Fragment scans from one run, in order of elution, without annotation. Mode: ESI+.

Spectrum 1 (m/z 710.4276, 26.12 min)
637.3582 [100%]

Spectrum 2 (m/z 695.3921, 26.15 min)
133.0853 [8%] 175.1329 [4%] 184.0730 [12%] 284.1633 [4%] 353.1873 [25%] 354.1115 [3%] 428.1490 [3%] 525.2083 [4%] 581.2772 [39%] 637.3401 [100%] 695.4020 [16%]

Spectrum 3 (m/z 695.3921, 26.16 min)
506.3860 [3%] 596.6184 [5%] 637.3203 [100%] 638.9703 [4%] 676.9792 [4%] 686.2389 [4%]

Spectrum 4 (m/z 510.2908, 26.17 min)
124.9371 [5%] 167.9792 [48%] 449.2388 [100%] 467.2495 [5%] 510.2906 [16%]

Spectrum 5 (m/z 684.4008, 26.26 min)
341.0170 [4%] 353.1871 [8%] 354.1901 [15%] 355.0692 [4%] 355.1928 [10%] 359.0277 [6%] 527.2230 [4%] 543.4033 [11%] 582.2814 [15%] 583.2847 [40%] 638.3438 [13%] 639.3465 [100%]

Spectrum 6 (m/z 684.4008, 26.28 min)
355.0362 [5%] 428.9954 [23%] 542.4557 [4%] 543.4756 [37%] 599.2644 [4%] 628.5641 [5%] 638.3905 [24%] 639.3922 [100%] 666.4347 [7%] 684.4055 [25%]

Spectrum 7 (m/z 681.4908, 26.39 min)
97.1010 [6%] 102.0667 [5%] 111.1169 [4%] 117.0906 [16%] 124.0805 [5%] 131.0699 [5%] 133.0855 [100%] 175.0956 [4%] 177.1115 [38%] 221.1369 [7%] 377.2416 [11%]

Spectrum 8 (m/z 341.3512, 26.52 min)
97.1005 [17%] 137.0837 [34%] 197.1206 [15%] 209.0971 [17%] 212.2667 [22%] 213.1179 [26%] 253.2800 [20%] 269.1953 [32%] 281.2513 [26%] 285.2502 [65%] 295.2959 [29%] 296.2566 [14%] 300.0753 [15%] 323.3274 [100%]

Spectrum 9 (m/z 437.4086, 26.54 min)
153.9970 [55%] 171.0454 [100%] 322.9040 [4%] 324.8014 [7%] 419.3159 [15%] 420.3346 [34%]

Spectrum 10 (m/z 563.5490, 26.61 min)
247.2555 [5%] 265.1912 [5%] 282.2311 [100%] 334.2867 [5%] 335.2622 [6%] 478.1694 [3%] 495.2906 [5%] 500.2993 [4%] 505.4046 [5%] 507.3985 [5%] 518.2748 [6%] 545.4345 [18%] 546.2274 [4%]

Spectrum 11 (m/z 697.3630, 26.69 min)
95.0854 [3%] 117.0903 [5%] 120.9655 [9%] 525.1795 [4%] 577.5170 [33%] 599.4996 [31%] 637.3024 [100%] 638.3083 [7%]

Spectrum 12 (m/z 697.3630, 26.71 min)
267.1770 [5%] 339.1696 [3%] 397.2931 [3%] 413.2922 [5%] 475.1688 [4%] 514.5057 [3%] 577.6155 [11%] 599.5216 [100%] 615.1866 [3%] 636.8770 [5%] 637.4844 [34%] 641.4884 [3%] 654.3411 [5%] 679.3221 [19%]

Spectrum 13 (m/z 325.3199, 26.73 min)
125.0974 [3%] 191.0518 [4%] 193.0998 [5%] 197.2015 [12%] 207.2069 [4%] 211.0162 [7%] 241.2008 [6%] 265.0616 [5%] 269.2304 [7%] 280.2514 [6%] 289.2441 [12%] 290.1059 [4%] 307.2133 [100%] 308.3362 [7%]

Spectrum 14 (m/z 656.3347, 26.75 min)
181.1817 [28%] 209.2400 [25%] 227.1711 [21%] 267.2397 [18%] 355.0990 [20%] 369.4343 [19%] 503.4954 [26%] 515.6761 [26%] 558.5091 [19%] 596.4520 [18%] 600.7786 [30%] 601.7143 [19%] 638.5036 [100%] 639.5052 [31%]

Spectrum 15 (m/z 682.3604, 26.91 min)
309.2053 [6%] 343.4041 [6%] 397.3516 [7%] 532.3862 [4%] 537.6270 [4%] 539.4769 [5%] 559.6121 [4%] 597.9211 [4%] 637.4518 [6%] 638.4233 [100%] 639.2087 [5%] 655.5423 [4%] 665.5352 [25%] 666.4587 [13%]

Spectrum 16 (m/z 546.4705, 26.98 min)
106.8456 [31%] 115.8585 [31%] 121.0644 [37%] 124.0750 [57%] 128.9532 [100%] 133.0639 [68%] 138.9822 [30%] 177.0904 [97%] 184.0730 [48%] 263.2830 [29%] 339.2848 [31%] 357.2964 [73%] 367.8913 [29%] 411.3458 [28%]

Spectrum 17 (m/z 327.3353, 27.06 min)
123.0724 [4%] 137.1105 [4%] 174.9945 [6%] 250.9743 [100%] 253.2530 [18%] 255.2765 [20%] 257.0952 [3%] 263.2334 [7%] 267.1078 [11%] 271.2438 [27%] 281.1803 [42%] 282.1548 [10%] 291.2577 [4%] 309.2287 [44%]

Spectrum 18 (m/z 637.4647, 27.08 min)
133.0854 [26%] 147.1164 [8%] 177.1116 [7%] 337.0225 [19%] 353.1868 [5%] 393.0849 [38%] 449.1472 [16%] 469.1144 [11%] 525.1786 [44%] 581.2400 [100%] 637.4615 [4%]

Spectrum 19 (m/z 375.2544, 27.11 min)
170.0858 [12%] 172.1322 [3%] 205.9540 [27%] 236.1473 [3%] 292.1154 [46%] 357.2655 [5%] 358.2200 [100%]

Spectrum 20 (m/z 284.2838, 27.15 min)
128.0436 [4%] 136.0534 [3%] 157.1769 [3%] 171.1718 [4%] 185.1815 [3%] 199.2448 [4%] 213.1621 [4%] 227.1616 [4%] 247.2299 [7%] 248.2215 [54%] 249.2047 [47%] 265.2152 [3%] 266.2187 [95%] 267.1934 [100%]

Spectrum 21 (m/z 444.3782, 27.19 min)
199.2103 [9%] 272.1161 [13%] 304.1541 [9%] 316.3388 [12%] 356.3188 [20%] 359.2206 [11%] 359.9948 [15%] 368.2926 [10%] 371.3719 [23%] 381.2731 [17%] 399.3053 [100%] 408.3344 [18%] 426.2411 [93%] 427.3350 [58%]

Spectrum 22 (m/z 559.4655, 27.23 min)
280.2805 [32%] 474.1299 [27%] 477.1570 [18%] 487.3621 [14%] 495.7099 [12%] 496.5377 [63%] 499.3694 [30%] 501.4010 [38%] 514.2501 [23%] 517.2374 [14%] 523.8271 [16%] 524.6544 [17%] 541.6353 [80%] 542.6000 [100%]

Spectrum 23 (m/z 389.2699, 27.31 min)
170.0079 [12%] 205.9884 [30%] 250.2449 [3%] 306.1007 [45%] 372.2264 [100%]

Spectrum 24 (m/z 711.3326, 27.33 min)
326.3555 [16%] 443.3538 [14%] 570.6737 [13%] 590.7616 [23%] 591.6881 [30%] 612.4686 [13%] 613.6315 [32%] 626.4070 [17%] 675.8273 [27%] 680.9525 [14%] 684.4977 [21%] 693.3369 [100%] 694.1143 [16%] 702.9979 [15%]

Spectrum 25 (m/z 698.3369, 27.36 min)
99.0260 [17%] 128.9533 [7%] 329.0963 [18%] 330.0996 [18%] 352.9974 [6%] 409.0620 [18%] 410.0652 [15%] 485.0917 [6%] 486.0970 [13%] 541.1555 [31%] 542.1585 [88%] 597.2188 [27%] 598.2208 [100%] 654.2819 [23%]

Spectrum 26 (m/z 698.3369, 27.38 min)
279.3328 [4%] 558.5419 [9%] 578.5774 [8%] 598.3724 [6%] 600.5087 [31%] 601.6866 [24%] 653.6907 [9%] 654.3646 [100%] 655.0831 [12%] 655.6885 [7%] 656.4767 [4%] 667.4601 [5%] 680.6879 [4%] 681.6326 [11%]

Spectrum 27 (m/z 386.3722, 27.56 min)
164.1624 [19%] 220.0788 [14%] 233.1856 [15%] 243.0742 [24%] 283.2435 [14%] 300.9962 [16%] 323.2321 [29%] 326.3632 [14%] 327.1203 [17%] 328.9497 [20%] 330.0979 [40%] 341.1743 [89%] 368.2906 [96%] 369.2220 [100%]

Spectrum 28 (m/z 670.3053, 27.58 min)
296.2800 [13%] 298.3085 [13%] 355.4172 [11%] 482.6541 [14%] 558.2269 [9%] 585.0074 [10%] 606.5461 [10%] 611.7505 [28%] 613.4253 [16%] 614.3857 [100%] 625.8900 [10%] 651.7899 [26%] 652.5181 [14%] 661.1021 [10%]

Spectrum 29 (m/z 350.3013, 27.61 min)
291.2683 [1%] 350.3021 [100%]

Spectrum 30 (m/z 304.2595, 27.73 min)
147.1827 [22%] 152.0664 [15%] 177.1272 [21%] 215.2683 [26%] 228.2025 [21%] 230.1273 [28%] 241.2312 [35%] 244.1411 [32%] 245.0718 [24%] 258.1444 [32%] 261.9582 [17%] 269.3073 [19%] 286.2936 [100%] 287.2248 [94%]

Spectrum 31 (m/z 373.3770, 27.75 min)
151.1238 [20%] 177.1870 [34%] 187.1436 [100%] 227.2692 [62%] 263.1286 [87%] 284.1460 [18%] 299.1679 [35%] 313.1575 [67%] 317.1571 [35%] 328.1117 [23%] 331.1719 [42%] 355.3183 [96%] 356.2754 [94%] 357.1202 [79%]

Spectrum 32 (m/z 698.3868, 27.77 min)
191.1352 [3%] 452.2574 [16%] 506.2685 [5%] 508.3259 [28%] 578.5822 [3%] 586.4002 [6%] 599.5373 [29%] 600.6293 [23%] 637.0019 [4%] 642.3987 [100%] 643.0372 [3%] 653.5864 [6%] 680.6298 [4%] 681.8285 [4%]

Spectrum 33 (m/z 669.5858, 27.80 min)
296.1651 [5%] 298.2940 [4%] 305.9865 [4%] 369.3027 [6%] 557.2502 [12%] 571.6334 [8%] 584.2927 [11%] 611.6411 [13%] 613.3144 [100%] 614.3591 [7%] 651.5153 [14%] 652.3585 [9%] 653.6426 [4%] 661.0734 [5%]

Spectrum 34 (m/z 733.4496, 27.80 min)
96.9256 [5%] 151.8782 [6%] 184.0726 [100%] 185.0767 [13%] 191.1425 [30%] 408.7549 [6%] 464.0236 [6%] 482.0466 [7%] 505.0318 [6%] 622.7388 [7%] 691.7854 [6%] 730.9839 [6%]

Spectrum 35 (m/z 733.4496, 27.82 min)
184.1370 [23%] 429.1389 [25%] 467.1739 [17%] 561.5172 [23%] 592.4440 [27%] 619.0459 [18%] 634.6474 [21%] 647.9518 [25%] 651.6323 [48%] 669.5876 [37%] 691.1777 [21%] 698.5054 [33%] 714.7103 [73%] 715.5675 [100%]

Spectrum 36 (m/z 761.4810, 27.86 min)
135.0800 [12%] 149.0955 [6%] 151.0750 [33%] 163.1474 [4%] 184.0729 [80%] 185.0768 [7%] 191.1425 [100%] 207.1374 [27%]

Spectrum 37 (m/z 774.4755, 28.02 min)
184.0273 [19%] 326.8480 [7%] 371.3937 [11%] 382.2277 [10%] 390.3181 [8%] 496.3882 [12%] 498.4348 [14%] 631.6663 [8%] 659.6375 [8%] 674.5720 [24%] 676.6001 [28%] 711.6262 [34%] 729.6016 [7%] 756.6027 [100%]

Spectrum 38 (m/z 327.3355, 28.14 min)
174.9536 [5%] 221.1286 [4%] 231.1699 [6%] 250.9964 [100%] 253.2226 [5%] 265.2456 [10%] 267.0664 [5%] 271.1546 [7%] 281.2643 [36%] 282.2719 [9%] 285.1917 [4%] 297.1991 [5%] 299.2765 [4%] 309.1972 [31%]

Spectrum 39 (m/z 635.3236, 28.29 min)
163.1114 [75%] 215.1425 [17%] 219.1737 [100%] 223.0515 [24%] 241.1949 [9%] 271.2050 [30%] 279.1137 [35%] 297.1251 [9%] 305.0327 [9%] 335.1761 [9%] 361.0954 [31%] 467.1374 [56%] 523.2001 [47%] 579.2639 [9%]

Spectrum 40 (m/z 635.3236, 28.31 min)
219.1259 [10%] 241.1770 [16%] 353.3201 [3%] 467.1568 [4%] 523.2505 [31%] 526.8875 [3%] 550.2484 [4%] 579.3287 [100%] 616.7067 [4%] 617.6776 [5%] 618.3735 [5%]

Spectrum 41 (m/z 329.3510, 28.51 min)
172.9259 [23%] 175.0970 [28%] 176.9987 [32%] 180.8259 [19%] 183.0826 [23%] 187.1234 [30%] 203.0154 [29%] 230.2084 [21%] 245.1897 [29%] 251.0075 [55%] 251.8500 [28%] 253.0863 [100%] 255.0136 [58%] 284.3347 [56%]

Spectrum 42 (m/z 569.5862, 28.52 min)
126.1288 [4%] 199.2440 [4%] 205.2188 [4%] 257.8378 [4%] 284.2941 [52%] 284.7675 [4%] 285.1760 [4%] 285.2975 [100%] 286.3006 [53%] 286.7009 [5%] 336.2510 [4%] 432.7376 [5%] 481.7484 [5%] 526.4233 [5%]

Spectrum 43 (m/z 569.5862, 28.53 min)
284.2508 [58%] 285.2346 [100%] 286.2308 [51%]

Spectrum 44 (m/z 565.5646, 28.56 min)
217.2451 [19%] 340.0252 [16%] 341.2472 [72%] 365.2746 [18%] 467.5323 [23%] 479.8213 [31%] 493.5627 [25%] 501.8578 [35%] 506.2679 [22%] 507.7859 [34%] 520.4633 [25%] 548.6903 [36%] 553.8088 [21%] 565.5602 [100%]

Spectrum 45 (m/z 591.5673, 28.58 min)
263.2353 [7%] 284.3185 [6%] 306.3617 [14%] 307.2968 [11%] 308.2213 [18%] 449.4654 [8%] 462.5073 [7%] 506.1622 [13%] 517.4098 [7%] 534.4097 [7%] 547.2568 [7%] 556.4636 [6%] 573.4521 [100%] 574.4127 [35%]

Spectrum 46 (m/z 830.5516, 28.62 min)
184.0161 [16%] 362.2812 [6%] 496.3461 [10%] 634.5245 [4%] 771.3440 [4%] 794.5253 [8%] 812.5571 [100%]

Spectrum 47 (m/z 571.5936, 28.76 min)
277.7674 [17%] 307.2713 [18%] 329.2659 [17%] 341.2848 [64%] 350.3157 [32%] 417.2719 [21%] 447.3279 [16%] 471.3194 [23%] 487.0460 [57%] 526.3411 [61%] 536.3666 [29%] 553.2867 [100%] 554.3412 [76%] 562.4407 [51%]

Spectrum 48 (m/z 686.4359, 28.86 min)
310.2643 [9%] 403.2808 [41%] 494.4994 [8%] 497.5637 [8%] 545.4318 [100%] 546.3845 [8%] 597.5698 [8%] 600.8902 [10%] 623.7374 [28%] 624.7271 [9%] 627.2539 [10%] 660.5998 [7%] 668.3313 [14%] 686.4415 [68%]

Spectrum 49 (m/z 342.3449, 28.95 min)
95.0851 [94%] 109.1006 [100%] 111.1158 [60%] 156.9940 [35%] 250.9899 [43%] 286.2787 [88%] 306.3243 [48%]

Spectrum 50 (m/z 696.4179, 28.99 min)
258.0340 [8%] 263.2046 [9%] 276.2107 [11%] 348.2658 [7%] 412.3314 [43%] 430.2899 [63%] 490.4334 [7%] 529.4863 [10%] 547.5244 [44%] 555.5175 [10%] 598.4983 [100%] 616.6255 [19%] 652.5621 [13%] 678.6552 [18%]

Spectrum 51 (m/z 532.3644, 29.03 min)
105.0165 [3%] 110.0602 [7%] 128.9534 [10%] 191.1423 [12%] 213.1243 [15%] 227.0410 [4%] 284.2942 [6%] 319.1095 [5%] 369.3340 [9%] 375.1707 [100%] 431.2335 [83%] 471.2789 [9%] 487.2954 [20%] 489.2934 [81%]

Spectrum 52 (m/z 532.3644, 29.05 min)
418.3988 [3%] 431.2041 [17%] 447.0502 [9%] 461.3368 [3%] 471.3354 [26%] 487.2735 [100%] 489.3876 [20%] 514.4599 [12%]

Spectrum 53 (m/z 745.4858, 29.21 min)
191.0236 [55%] 325.2301 [4%] 410.1248 [25%] 508.3296 [7%] 532.1439 [38%] 554.2365 [32%] 555.3225 [26%] 588.3965 [43%] 642.8496 [4%] 644.2970 [100%] 647.5551 [5%] 699.4779 [7%] 700.4065 [98%] 745.4877 [16%]

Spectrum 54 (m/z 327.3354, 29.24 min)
98.9840 [100%] 153.0694 [11%] 164.9194 [9%] 174.9916 [15%] 183.9681 [6%] 215.0699 [18%] 233.0363 [28%] 237.1770 [6%] 251.0468 [11%] 292.6937 [5%] 307.9135 [7%] 321.0215 [7%]

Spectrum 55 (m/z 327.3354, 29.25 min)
112.9764 [3%] 133.0984 [5%] 175.0363 [7%] 197.0687 [5%] 215.1387 [3%] 239.2382 [5%] 250.9622 [100%] 255.2324 [6%] 264.3158 [3%] 267.0167 [5%] 281.2360 [17%] 283.2938 [4%] 309.2973 [22%] 310.1684 [4%]

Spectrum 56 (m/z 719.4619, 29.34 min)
191.0342 [3%] 192.0845 [5%] 463.3285 [5%] 533.4212 [4%] 589.3779 [3%] 621.4573 [19%] 634.2131 [5%] 646.2914 [18%] 659.5145 [4%] 663.3890 [3%] 701.6218 [19%] 702.4445 [85%] 703.1709 [4%] 719.4653 [100%]

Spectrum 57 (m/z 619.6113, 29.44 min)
229.1000 [18%] 279.3323 [20%] 281.2784 [19%] 310.0155 [24%] 338.2973 [17%] 341.3428 [100%] 380.1239 [35%] 478.2945 [20%] 534.9322 [39%] 555.5138 [24%] 575.5317 [24%] 576.9094 [28%] 601.5755 [38%] 602.7942 [18%]

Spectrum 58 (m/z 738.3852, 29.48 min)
132.9435 [1%] 137.1818 [1%] 184.0729 [6%] 201.8745 [1%] 229.0986 [6%] 243.3089 [1%] 479.9125 [1%] 527.9116 [1%] 533.2364 [1%] 548.2507 [10%] 694.3404 [4%] 695.3481 [14%] 721.3000 [1%] 738.3861 [100%]

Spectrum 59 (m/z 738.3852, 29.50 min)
375.1008 [8%] 532.2345 [7%] 548.2853 [100%] 549.5577 [7%] 596.4170 [7%] 639.6609 [10%] 677.6775 [9%] 679.4819 [15%] 682.2539 [6%] 694.3335 [34%] 695.3771 [46%] 719.5283 [18%] 720.3911 [19%] 721.2946 [7%]

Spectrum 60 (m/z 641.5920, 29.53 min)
179.1369 [25%] 199.0710 [37%] 265.2894 [20%] 341.3461 [68%] 396.3944 [30%] 429.8571 [25%] 501.1999 [22%] 515.4733 [20%] 521.4324 [40%] 556.5366 [100%] 582.4796 [23%] 585.4414 [37%] 609.3768 [35%] 623.4175 [76%]

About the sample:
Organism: Mus musculus
Mass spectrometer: LTQ Orbitrap Velos
Study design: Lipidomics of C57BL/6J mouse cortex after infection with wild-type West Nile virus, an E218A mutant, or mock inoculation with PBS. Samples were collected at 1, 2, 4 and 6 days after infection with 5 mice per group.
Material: brain cortex
Extract: MPLEx chloroform/methanol, lipid phase
Time: 1 days
Strain: C57BL/6J
Treatment: wild-type West Nile virus
Method: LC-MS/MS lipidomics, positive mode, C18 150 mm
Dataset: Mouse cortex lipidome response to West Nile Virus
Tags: omics, lipidomics, WNV
